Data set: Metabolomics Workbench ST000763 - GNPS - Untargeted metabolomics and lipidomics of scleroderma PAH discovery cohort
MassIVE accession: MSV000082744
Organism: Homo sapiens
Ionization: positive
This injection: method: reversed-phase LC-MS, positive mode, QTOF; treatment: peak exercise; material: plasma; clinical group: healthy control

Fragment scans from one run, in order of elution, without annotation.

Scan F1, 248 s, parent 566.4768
'88.113' '26', '147.118' '2', '161.134' '2', '369.352' '78', '479.373' '3', '549.461' '2',
'566.476' '100'

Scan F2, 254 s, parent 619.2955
'117.010' '2', '305.083' '1', '361.164' '1', '417.221' '1', '507.170' '1', '533.221' '2',
'563.229' '4', '589.285' '14', '617.317' '1', '619.295' '100'

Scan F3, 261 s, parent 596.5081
'89.061' '1', '102.128' '1', '133.085' '3', '177.111' '2', '245.228' '1', '263.233' '2',
'279.232' '1', '281.245' '2', '327.203' '3', '341.341' '2', '385.371' '1', '403.356' '1',
'477.396' '1', '497.471' '1', '515.485' '5', '525.470' '3', '533.492' '2', '543.477' '13',
'561.487' '41', '579.488' '44', '596.508' '100'

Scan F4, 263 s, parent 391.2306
'57.073' '2', '71.088' '4', '113.133' '3', '121.029' '2', '149.023' '100', '167.034' '16',
'261.149' '3', '279.160' '9'

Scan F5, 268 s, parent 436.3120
'71.087' '1', '88.112' '2', '113.132' '2', '149.023' '37', '153.057' '3', '154.056' '1',
'167.035' '6', '261.146' '2', '275.169' '1', '279.160' '5', '296.193' '1', '324.221' '2',
'338.240' '1', '352.259' '2', '366.276' '2', '374.272' '5', '376.288' '51', '380.276' '1',
'391.285' '44', '418.343' '2', '419.316' '6', '436.312' '100'

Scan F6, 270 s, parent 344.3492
'88.112' '1', '98.985' '5', '152.065' '2', '153.069' '2', '174.992' '5', '215.023' '3',
'251.001' '5', '251.040' '3', '327.010' '11', '327.078' '45', '327.195' '1', '344.350' '100'

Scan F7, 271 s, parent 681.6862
'219.172' '5', '317.274' '3', '321.023' '3', '344.344' '49', '608.394' '4', '621.309' '100',
'621.398' '5', '621.442' '4', '664.436' '6', '681.679' '25'

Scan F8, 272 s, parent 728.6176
'88.109' '3', '102.130' '6', '113.133' '4', '149.024' '34', '167.035' '11', '261.150' '8',
'279.158' '8', '338.268' '5', '338.343' '6', '338.375' '3', '391.283' '100', '588.450' '2',
'627.292' '3', '643.411' '3', '666.844' '3', '728.628' '10'

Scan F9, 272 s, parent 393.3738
'57.072' '3', '67.057' '3', '71.087' '6', '109.102' '19', '113.133' '3', '114.135' '3',
'121.030' '3', '149.023' '100', '150.027' '100', '151.028' '56', '167.034' '11', '168.037' '14',
'169.039' '7', '263.157' '5', '280.162' '4', '281.163' '9', '348.323' '2', '393.376' '35'

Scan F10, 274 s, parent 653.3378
'104.111' '2', '184.079' '6', '262.139' '4', '391.113' '5', '413.250' '7', '537.126' '8',
'566.446' '72', '580.364' '11', '615.417' '12', '636.371' '3', '653.335' '100'

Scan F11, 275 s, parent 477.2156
'57.072' '2', '147.117' '2', '159.080' '3', '193.041' '3', '205.041' '3', '213.164' '5',
'215.143' '13', '223.052' '19', '241.062' '2', '243.175' '5', '271.206' '21', '279.115' '33',
'305.033' '19', '335.178' '62', '361.097' '45', '417.159' '100', '477.217' '8'

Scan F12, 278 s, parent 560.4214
'88.113' '24', '543.323' '11', '560.415' '100'

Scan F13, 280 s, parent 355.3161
'57.068' '2', '69.073' '3', '71.088' '3', '81.069' '7', '83.090' '2', '95.086' '4',
'97.104' '2', '100.077' '2', '103.080' '4', '109.103' '5', '111.079' '2', '121.096' '4',
'123.120' '3', '133.100' '4', '135.120' '4', '163.145' '4', '170.151' '3', '193.190' '2',
'265.250' '5', '267.266' '4', '268.269' '4', '298.281' '3', '321.317' '19', '337.310' '33',
'338.343' '100', '355.321' '19'

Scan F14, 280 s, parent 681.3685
'215.143' '3', '223.052' '7', '271.206' '8', '279.114' '10', '335.177' '14', '397.060' '3',
'453.122' '14', '509.183' '35', '565.246' '41', '621.308' '100', '622.317' '3', '681.370' '9'

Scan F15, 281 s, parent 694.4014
'74.099' '11', '184.071' '1', '509.182' '1', '565.258' '1', '579.532' '9', '621.308' '12',
'694.397' '100'

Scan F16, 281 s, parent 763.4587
'142.131' '2', '143.117' '40', '143.154' '100', '616.165' '3', '616.191' '2', '621.289' '2',
'621.313' '5', '643.266' '3', '643.298' '5', '703.302' '33', '722.260' '7'

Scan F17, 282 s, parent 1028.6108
'391.284' '2', '509.184' '5', '565.247' '9', '621.309' '100', '638.336' '35', '1028.611' '14'

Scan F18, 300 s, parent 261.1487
'54.989' '11', '98.977' '100', '99.980' '34', '140.004' '46', '141.004' '31', '150.067' '9',
'158.995' '28', '159.036' '23', '159.995' '9', '160.039' '34', '177.068' '10', '178.060' '10',
'220.084' '7', '226.142' '4'

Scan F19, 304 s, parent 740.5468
'88.113' '9', '282.279' '1', '350.343' '2', '514.460' '2', '515.461' '1', '557.478' '1',
'616.401' '1', '617.407' '1', '638.447' '3', '639.451' '2', '680.543' '1', '682.545' '1',
'697.522' '11', '698.525' '11', '699.527' '1', '738.174' '1', '740.543' '100'

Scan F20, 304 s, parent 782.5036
'514.459' '9', '638.449' '26', '684.562' '2', '697.524' '83', '782.501' '100'

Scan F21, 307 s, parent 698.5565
'514.458' '10', '515.462' '55', '638.448' '11', '639.454' '100', '653.474' '2'

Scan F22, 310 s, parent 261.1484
'88.114' '10', '98.976' '100', '99.978' '34', '139.997' '21', '140.008' '3', '141.004' '51',
'141.037' '6', '159.035' '36', '159.999' '11', '174.113' '3', '177.076' '21', '219.081' '8',
'220.054' '8', '220.096' '8'

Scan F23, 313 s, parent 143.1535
'59.063' '12', '60.046' '3', '84.053' '1', '84.084' '10', '101.034' '1', '101.109' '15',
'102.093' '5', '143.155' '100'

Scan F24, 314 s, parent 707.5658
'494.476' '1', '494.496' '1', '500.478' '1', '518.482' '1', '524.500' '12', '634.351' '1',
'648.490' '24', '707.566' '100'

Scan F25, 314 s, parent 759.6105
'184.073' '23', '701.558' '100', '759.610' '21'

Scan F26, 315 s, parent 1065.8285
'648.514' '2', '664.450' '6', '664.474' '8', '675.415' '5', '675.471' '3', '707.558' '8',
'707.584' '7', '723.541' '100', '724.528' '3', '724.557' '12', '725.548' '6', '822.515' '3',
'1045.378' '2', '1065.828' '70'

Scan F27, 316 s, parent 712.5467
'59.063' '5', '88.111' '2', '146.980' '2', '184.073' '36', '413.261' '2', '500.480' '3',
'518.482' '3', '528.477' '5', '529.478' '16', '540.477' '21', '541.477' '7', '621.353' '3',
'652.480' '3', '653.468' '27', '664.467' '35', '665.466' '8', '695.451' '11', '695.499' '7',
'700.547' '5', '701.557' '100', '702.557' '13'

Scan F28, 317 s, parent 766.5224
'88.115' '6', '146.152' '4', '184.073' '33', '413.262' '8', '415.263' '8', '533.366' '7',
'540.474' '20', '541.464' '14', '581.535' '5', '583.464' '5', '583.486' '10', '625.522' '7',
'642.434' '8', '649.458' '9', '664.467' '35', '665.462' '31', '706.479' '7', '708.551' '5',
'708.578' '11', '723.543' '93', '724.543' '100', '725.536' '20', '748.502' '11', '748.535' '11',
'749.422' '10', '749.464' '9', '749.534' '7', '764.116' '5'

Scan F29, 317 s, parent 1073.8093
'104.109' '4', '453.348' '2', '540.469' '7', '617.195' '3', '664.455' '11', '683.484' '3',
'722.435' '13', '723.546' '100', '724.550' '23', '907.468' '5', '1011.502' '5', '1012.926' '9',
'1042.963' '11', '1043.959' '4', '1053.560' '5', '1073.801' '56'

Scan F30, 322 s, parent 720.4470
'100.113' '14', '140.073' '2', '149.020' '2', '184.072' '11', '185.076' '4', '205.080' '6',
'313.146' '13', '391.289' '11', '528.458' '4', '616.181' '4', '621.297' '6', '621.345' '100',
'690.559' '5', '711.543' '6', '712.545' '3'

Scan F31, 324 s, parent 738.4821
'88.110' '3', '88.117' '4', '102.131' '3', '123.120' '3', '159.028' '5', '184.071' '19',
'245.236' '3', '263.240' '5', '265.254' '4', '281.243' '13', '331.270' '4', '348.273' '11',
'348.331' '12', '421.267' '3', '423.278' '4', '528.488' '5', '529.466' '3', '591.262' '7',
'695.560' '3', '703.498' '8', '703.523' '7', '711.511' '5', '711.545' '21', '712.528' '14',
'721.430' '4', '721.524' '100', '736.221' '4', '738.488' '53'

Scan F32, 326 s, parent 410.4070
'57.073' '4', '59.064' '18', '71.086' '2', '84.081' '3', '88.112' '5', '113.137' '4',
'114.136' '4', '149.023' '44', '150.027' '43', '151.029' '22', '167.038' '4', '168.035' '9',
'175.129' '4', '252.154' '4', '281.194' '2', '309.166' '5', '352.344' '3', '393.259' '3',
'393.289' '100', '393.374' '4', '410.408' '49'

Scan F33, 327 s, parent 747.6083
'184.072' '36', '689.556' '100', '712.538' '3', '743.554' '2', '747.602' '60'

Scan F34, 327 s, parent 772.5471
'125.000' '1', '184.073' '11', '414.280' '1', '529.454' '1', '529.475' '2', '652.452' '1',
'652.484' '2', '653.440' '1', '653.475' '3', '669.429' '1', '711.546' '4', '712.541' '15',
'712.574' '1', '714.539' '1', '737.528' '1', '741.526' '1', '749.564' '1', '754.501' '1',
'772.540' '100'

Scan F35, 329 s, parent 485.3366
'59.064' '100', '88.109' '3', '452.360' '15', '467.339' '12', '467.367' '9', '468.424' '18'

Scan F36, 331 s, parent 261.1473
'88.110' '5', '98.976' '100', '99.975' '3', '139.999' '54', '140.967' '4', '140.996' '8',
'141.005' '6', '151.146' '8', '158.996' '12', '159.036' '8', '160.035' '20', '200.060' '27',
'201.068' '9'

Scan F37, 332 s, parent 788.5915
'184.073' '10', '599.491' '2', '599.513' '4', '730.536' '100', '788.590' '45'

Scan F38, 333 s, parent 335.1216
'88.113' '2', '149.024' '20', '150.045' '2', '205.087' '4', '234.156' '2', '236.137' '1',
'248.170' '3', '252.146' '3', '252.170' '6', '335.126' '100'

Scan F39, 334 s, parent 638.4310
'88.113' '28', '223.050' '1', '271.203' '1', '279.115' '1', '335.178' '1', '453.120' '2',
'509.184' '8', '565.248' '6', '621.309' '38', '638.432' '100'

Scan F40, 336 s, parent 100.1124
'53.040' '7', '55.058' '100', '58.068' '8', '59.067' '4', '83.088' '88', '100.114' '86'

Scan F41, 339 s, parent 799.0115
'113.136' '2', '149.023' '38', '150.022' '4', '167.031' '11', '184.071' '19', '261.155' '3',
'279.159' '17', '391.281' '100', '392.285' '42', '595.479' '20', '719.475' '3', '778.500' '9',
'778.548' '10', '799.000' '25'

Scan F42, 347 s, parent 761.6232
'184.073' '23', '703.574' '100', '761.622' '20'

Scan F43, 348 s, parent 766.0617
'146.982' '3', '184.072' '35', '526.348' '3', '542.471' '3', '542.496' '9', '543.494' '2',
'583.470' '17', '621.488' '5', '622.487' '4', '623.494' '4', '645.480' '10', '666.475' '29',
'667.487' '8', '668.486' '4', '703.577' '69', '704.567' '5', '706.562' '4', '707.463' '20',
'707.562' '5', '708.538' '4', '725.558' '100', '726.559' '35', '727.566' '15', '749.497' '2',
'757.565' '3', '766.058' '33'

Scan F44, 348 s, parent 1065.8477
'184.073' '11', '666.485' '12', '703.572' '100', '704.580' '6', '725.557' '57', '726.568' '4',
'1065.851' '23'

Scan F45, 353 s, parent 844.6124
'59.063' '2', '184.072' '11', '264.268' '5', '483.241' '2', '502.494' '5', '504.508' '3',
'520.504' '6', '542.322' '7', '661.442' '5', '756.552' '11', '757.553' '100', '785.451' '17',
'785.573' '2', '786.586' '14', '804.547' '8', '805.558' '2'

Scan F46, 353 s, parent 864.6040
'184.073' '9', '521.511' '3', '522.516' '4', '604.530' '2', '777.582' '4', '779.539' '3',
'804.543' '2', '806.568' '100', '846.618' '10'

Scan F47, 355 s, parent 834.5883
'184.073' '15', '185.075' '1', '565.375' '1', '578.384' '1', '634.443' '1', '649.467' '1',
'678.468' '1', '688.489' '1', '689.497' '21', '690.507' '1', '693.513' '1', '734.495' '1',
'752.577' '3', '775.514' '1', '776.579' '10', '788.578' '1', '834.587' '100'

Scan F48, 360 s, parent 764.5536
'184.074' '17', '337.271' '1', '623.504' '16', '706.593' '2', '764.556' '100'

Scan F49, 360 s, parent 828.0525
'623.505' '9', '645.483' '82', '769.476' '100'

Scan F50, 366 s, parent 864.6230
'184.074' '9', '522.526' '9', '540.535' '19', '806.570' '100', '864.627' '46'

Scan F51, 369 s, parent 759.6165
'86.098' '5', '125.000' '11', '184.072' '100', '184.856' '5', '184.961' '6', '185.074' '39',
'496.338' '3', '497.343' '4', '576.504' '2', '757.149' '18'
